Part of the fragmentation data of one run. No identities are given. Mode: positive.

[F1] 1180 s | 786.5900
strong (>30%): 184.066
medium (5-30%): 185.046
weak (<5%): 186.042

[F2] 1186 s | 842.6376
strong (>30%): 783.603 784.680
medium (5-30%): 184.114 782.531
weak (<5%): 657.747 702.106

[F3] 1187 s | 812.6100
strong (>30%): 184.026
medium (5-30%): 185.010
weak (<5%): 186.099

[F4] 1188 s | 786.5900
strong (>30%): 184.094
medium (5-30%): 185.079
weak (<5%): 186.093 743.499

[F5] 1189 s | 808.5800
strong (>30%): 184.054 748.602 749.578
medium (5-30%): 624.586 747.665
weak (<5%): 625.566

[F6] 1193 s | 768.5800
strong (>30%): 184.044
medium (5-30%): 185.058 186.061 527.412 709.562
weak (<5%): 526.367 528.403 627.647

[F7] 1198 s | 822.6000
strong (>30%): 184.034 763.455
weak (<5%): 510.353 639.551

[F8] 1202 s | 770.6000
strong (>30%): 184.082
medium (5-30%): 185.044
weak (<5%): 186.047

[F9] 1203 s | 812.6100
strong (>30%): 184.019
medium (5-30%): 185.053 752.529 753.606 812.605
weak (<5%): 186.040

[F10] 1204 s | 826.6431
strong (>30%): 767.092 767.721 768.716
medium (5-30%): 184.033 397.383 423.222 462.401 464.239 500.508 504.319 506.341 595.386 602.883 627.731 638.466 643.711 647.572 691.477 752.442 764.713 791.859 795.603 796.877 804.724 806.759 807.679 808.721 809.632

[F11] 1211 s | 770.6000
strong (>30%): 184.056
medium (5-30%): 185.049 186.044
weak (<5%): 503.363

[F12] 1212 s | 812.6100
strong (>30%): 184.065
medium (5-30%): 185.035
weak (<5%): 186.116

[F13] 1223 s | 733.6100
strong (>30%): 184.073
medium (5-30%): 185.077 186.078

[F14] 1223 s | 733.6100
strong (>30%): 184.066
medium (5-30%): 185.069 186.037 715.740

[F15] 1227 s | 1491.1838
strong (>30%): 731.648 760.609 943.656
medium (5-30%): 774.648
weak (<5%): 745.664 863.791

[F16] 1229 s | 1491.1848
strong (>30%): 731.729 732.741 760.729 761.742 762.729 943.753 944.795 945.816
medium (5-30%): 733.723 775.749
weak (<5%): 745.869 746.752 774.737 776.808

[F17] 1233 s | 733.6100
strong (>30%): 184.058 185.063
medium (5-30%): 186.097 715.665

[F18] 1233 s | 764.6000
strong (>30%): 184.074 185.077 186.078
medium (5-30%): 187.081
weak (<5%): 125.000

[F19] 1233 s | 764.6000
strong (>30%): 184.030 185.046 186.050
medium (5-30%): 187.105 637.026 735.649
weak (<5%): 188.194 499.473 504.472 577.620 721.584

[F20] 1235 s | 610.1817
strong (>30%): 355.071
medium (5-30%): 149.045 221.085 239.095 266.999 281.051 285.010 299.062 400.985 415.037 418.996
weak (<5%): 147.066 326.967 344.977 489.056

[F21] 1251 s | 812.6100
strong (>30%): 184.102
medium (5-30%): 185.029
weak (<5%): 186.060

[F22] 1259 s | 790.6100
strong (>30%): 184.074 185.077 186.078
medium (5-30%): 187.082
weak (<5%): 125.000

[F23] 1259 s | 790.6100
strong (>30%): 184.084 185.084 186.073
medium (5-30%): 187.084

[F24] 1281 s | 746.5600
strong (>30%): 184.051 605.581
medium (5-30%): 185.072 603.569 604.670
weak (<5%): 728.705

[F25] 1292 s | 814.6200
strong (>30%): 184.079
medium (5-30%): 185.069
weak (<5%): 186.154

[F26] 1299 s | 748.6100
strong (>30%): 184.016
medium (5-30%): 185.037 186.037

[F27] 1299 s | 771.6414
strong (>30%): 184.089
medium (5-30%): 630.661 711.622 712.628 753.713
weak (<5%): 710.668

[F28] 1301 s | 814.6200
strong (>30%): 184.067
medium (5-30%): 185.059 814.614
weak (<5%): 186.109 771.498

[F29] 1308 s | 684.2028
strong (>30%): 221.085 341.018 355.071 359.029 429.089
medium (5-30%): 147.066 149.045 207.033 223.064 225.043 239.095 266.285 267.000 281.051 285.010 299.062 400.985 418.995 475.004
weak (<5%): 167.056 295.103 324.986 415.037 489.054

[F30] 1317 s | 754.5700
strong (>30%): 392.340 393.314 394.302 736.648
medium (5-30%): 361.271 362.280 363.299 735.679
weak (<5%): 613.644

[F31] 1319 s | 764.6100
strong (>30%): 184.105
medium (5-30%): 185.064 186.055

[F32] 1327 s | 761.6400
strong (>30%): 184.051 185.028
medium (5-30%): 186.068 743.786

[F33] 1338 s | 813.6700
strong (>30%): 184.029
medium (5-30%): 185.106 186.051 753.601 794.923 795.829

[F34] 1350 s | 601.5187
strong (>30%): 263.268 319.314 339.322 509.514 527.508 545.520 583.513
medium (5-30%): 135.122 163.172 245.270 247.258 265.256 321.388 335.287 337.309 419.418 433.502 489.420 503.493 517.509
weak (<5%): 177.208 279.256 301.292 447.371 475.400 491.514 565.535

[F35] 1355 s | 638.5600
strong (>30%): 603.600 621.606
medium (5-30%): 337.313 338.296 339.288 340.305 341.297 602.954 620.888
weak (<5%): 283.264 311.290

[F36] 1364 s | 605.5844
strong (>30%): 299.271 346.336 570.602 588.532
weak (<5%): 300.317 345.293 569.713 586.839

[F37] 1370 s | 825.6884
strong (>30%): 184.047 766.627
medium (5-30%): 765.720 807.745
weak (<5%): 642.617 796.014 796.694

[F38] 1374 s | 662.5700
strong (>30%): 645.522
medium (5-30%): 339.281 363.254 627.530 662.571
weak (<5%): 337.296 646.249

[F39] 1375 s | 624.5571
strong (>30%): 325.261 339.294 589.530 606.680 607.532
medium (5-30%): 283.160 327.322 337.318 564.426 566.471 605.630
weak (<5%): 311.342 353.398 563.414 565.458 567.835 568.523 588.668 615.290

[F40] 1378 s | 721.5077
strong (>30%): 591.407 597.450 661.546 663.494 703.636
medium (5-30%): 184.010 283.303 379.314 419.447 436.948 449.334 465.395 483.395 493.428 495.507 551.469 563.391 607.391 624.598 633.351 647.509 660.919 665.405 677.566 685.617 694.711 702.886 704.634

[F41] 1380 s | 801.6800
strong (>30%): 184.055
medium (5-30%): 185.055 782.639 783.711
weak (<5%): 186.083

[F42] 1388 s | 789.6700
strong (>30%): 184.064
medium (5-30%): 185.028 186.076 665.657 770.744 771.695
weak (<5%): 643.681 664.644

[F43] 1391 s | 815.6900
strong (>30%): 184.052 185.080
medium (5-30%): 186.079 797.748

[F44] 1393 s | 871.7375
strong (>30%): 688.593 812.625 813.750
medium (5-30%): 633.412 689.672 836.964 853.813 854.862
weak (<5%): 506.280 573.409 612.772 627.364 634.092 653.473 686.804 690.556 703.850 776.088 815.025 820.290 829.037 835.814 840.339 851.920 852.718 862.292

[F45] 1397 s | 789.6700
strong (>30%): 184.104
medium (5-30%): 185.076 770.807 771.812
weak (<5%): 186.124

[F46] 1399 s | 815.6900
strong (>30%): 184.109
medium (5-30%): 185.049 186.070 797.794

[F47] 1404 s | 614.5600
strong (>30%): 133.086 133.148 156.049 193.849 249.893 250.254 254.992 262.253 264.268 341.270 414.118 446.496 496.844
medium (5-30%): 93.960

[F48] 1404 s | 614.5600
strong (>30%): 314.289 579.598 597.578
medium (5-30%): 313.308 315.306 339.329 340.306 341.324 596.602
weak (<5%): 311.302 355.393 415.334 537.612 578.792 595.696

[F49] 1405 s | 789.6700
strong (>30%): 184.090
medium (5-30%): 185.055 186.134 770.820 771.770

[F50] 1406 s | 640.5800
strong (>30%): 339.307 340.288 341.300 605.568 623.481
medium (5-30%): 283.261 311.332
weak (<5%): 255.317 604.743

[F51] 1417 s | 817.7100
strong (>30%): 184.092
medium (5-30%): 185.081 186.056 799.825

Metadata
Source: Homo sapiens
Mass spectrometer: LTQ Velos ETD
Study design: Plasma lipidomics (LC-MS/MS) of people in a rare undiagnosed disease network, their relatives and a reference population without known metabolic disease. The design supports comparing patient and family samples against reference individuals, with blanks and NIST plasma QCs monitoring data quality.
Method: LC-MS/MS lipidomics positive mode
Material: blood plasma
Clinical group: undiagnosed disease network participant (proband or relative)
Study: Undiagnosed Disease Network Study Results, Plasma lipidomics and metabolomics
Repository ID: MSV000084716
